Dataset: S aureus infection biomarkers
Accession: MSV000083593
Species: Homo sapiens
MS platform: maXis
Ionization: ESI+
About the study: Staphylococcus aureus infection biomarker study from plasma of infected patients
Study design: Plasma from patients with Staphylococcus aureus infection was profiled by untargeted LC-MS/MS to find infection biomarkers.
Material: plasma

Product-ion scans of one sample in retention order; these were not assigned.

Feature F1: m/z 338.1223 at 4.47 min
BEGIN PEAKS
251.0795 Th / 1000
127.0347 Th / 756
113.0502 Th / 543
231.0726 Th / 268
165.0498 Th / 249
269.0915 Th / 230
224.0641 Th / 139
128.0392 Th / 136
252.0794 Th / 109
204.0606 Th / 107
99.0359 Th / 97
114.0560 Th / 69
236.0562 Th / 69
320.1179 Th / 57
139.0369 Th / 52
184.0572 Th / 48
211.0443 Th / 41
END PEAKS

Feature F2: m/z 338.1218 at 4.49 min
BEGIN PEAKS
251.0789 Th / 1000
127.0353 Th / 971
113.0506 Th / 760
231.0727 Th / 251
269.0865 Th / 179
252.0802 Th / 162
165.0492 Th / 139
204.0609 Th / 99
224.0652 Th / 95
236.0547 Th / 91
128.0366 Th / 89
210.0581 Th / 75
232.0740 Th / 65
114.0547 Th / 52
141.0504 Th / 52
203.0526 Th / 49
99.0370 Th / 45
211.0658 Th / 44
END PEAKS

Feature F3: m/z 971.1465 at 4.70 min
BEGIN PEAKS
281.0911 Th / 1000
622.0305 Th / 922
350.1234 Th / 627
224.0621 Th / 268
127.0638 Th / 182
623.0275 Th / 155
282.0903 Th / 128
351.1321 Th / 95
136.0738 Th / 49
225.0666 Th / 47
END PEAKS

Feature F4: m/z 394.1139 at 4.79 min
BEGIN PEAKS
171.0581 Th / 1000
325.0808 Th / 950
307.0699 Th / 395
224.0632 Th / 297
156.0344 Th / 230
292.0463 Th / 205
170.0501 Th / 167
172.0619 Th / 145
169.0438 Th / 122
127.0365 Th / 111
326.0850 Th / 84
308.0758 Th / 82
327.0762 Th / 64
173.0561 Th / 62
259.0668 Th / 45
END PEAKS

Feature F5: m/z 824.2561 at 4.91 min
BEGIN PEAKS
207.1119 Th / 1000
120.0792 Th / 552
129.1007 Th / 208
235.1091 Th / 198
159.0913 Th / 189
208.1137 Th / 169
110.0700 Th / 138
136.0732 Th / 108
310.1761 Th / 108
162.0914 Th / 108
227.1053 Th / 105
144.0818 Th / 79
364.1690 Th / 78
233.1658 Th / 77
382.1736 Th / 77
244.0912 Th / 76
201.1253 Th / 72
315.1326 Th / 71
END PEAKS

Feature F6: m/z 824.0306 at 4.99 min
BEGIN PEAKS
207.1132 Th / 1000
120.0798 Th / 550
235.1071 Th / 297
159.0888 Th / 150
310.1790 Th / 123
129.1003 Th / 109
315.1308 Th / 105
110.0692 Th / 104
144.0835 Th / 77
208.1144 Th / 73
227.0688 Th / 73
187.0684 Th / 71
162.0911 Th / 68
136.0776 Th / 63
233.1666 Th / 62
227.1033 Th / 59
141.0653 Th / 55
258.1110 Th / 53
END PEAKS

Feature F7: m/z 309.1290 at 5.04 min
BEGIN PEAKS
175.0393 Th / 1000
189.0544 Th / 471
251.0667 Th / 463
191.0333 Th / 162
107.0509 Th / 153
121.0286 Th / 132
91.0550 Th / 110
163.0381 Th / 103
293.1172 Th / 101
223.0748 Th / 93
105.0703 Th / 72
183.0816 Th / 71
215.0644 Th / 68
252.0822 Th / 68
167.0834 Th / 62
183.0641 Th / 57
152.0392 Th / 53
131.0836 Th / 52
END PEAKS

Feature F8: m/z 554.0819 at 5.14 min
BEGIN PEAKS
304.0893 Th / 1000
320.0846 Th / 505
316.0894 Th / 143
305.0915 Th / 119
185.0531 Th / 105
335.1065 Th / 103
321.0853 Th / 91
317.0961 Th / 79
302.0717 Th / 66
334.0954 Th / 49
198.0578 Th / 46
306.0987 Th / 43
END PEAKS

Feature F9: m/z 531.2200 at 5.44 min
BEGIN PEAKS
355.1870 Th / 1000
531.2220 Th / 664
309.1820 Th / 400
356.1890 Th / 187
485.2185 Th / 113
310.1833 Th / 101
205.1202 Th / 81
191.1062 Th / 70
199.0219 Th / 50
217.1219 Th / 48
END PEAKS

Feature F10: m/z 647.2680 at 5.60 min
BEGIN PEAKS
299.1385 Th / 1000
300.1423 Th / 270
441.1621 Th / 181
647.2637 Th / 178
301.1185 Th / 170
327.1336 Th / 159
255.1064 Th / 138
443.1791 Th / 93
190.0813 Th / 78
286.1299 Th / 69
206.1006 Th / 67
207.1092 Th / 64
253.0929 Th / 60
203.0808 Th / 55
313.1568 Th / 55
243.1075 Th / 53
644.0286 Th / 53
215.1814 Th / 52
END PEAKS

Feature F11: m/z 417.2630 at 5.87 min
BEGIN PEAKS
417.2656 Th / 1000
167.0702 Th / 653
153.0531 Th / 156
107.0842 Th / 118
152.0420 Th / 73
135.1147 Th / 71
189.0924 Th / 59
149.0971 Th / 56
184.9487 Th / 49
179.0709 Th / 46
79.0555 Th / 45
205.0833 Th / 43
168.0673 Th / 42
145.0955 Th / 41
169.0858 Th / 40
184.0762 Th / 39
213.1276 Th / 39
124.0822 Th / 37
END PEAKS

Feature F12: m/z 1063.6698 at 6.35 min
BEGIN PEAKS
520.3370 Th / 1000
544.3369 Th / 948
184.0703 Th / 393
521.3405 Th / 266
545.3405 Th / 263
1063.6697 Th / 221
104.1048 Th / 187
542.3184 Th / 81
502.3254 Th / 52
546.3428 Th / 48
526.3255 Th / 45
522.3427 Th / 44
END PEAKS
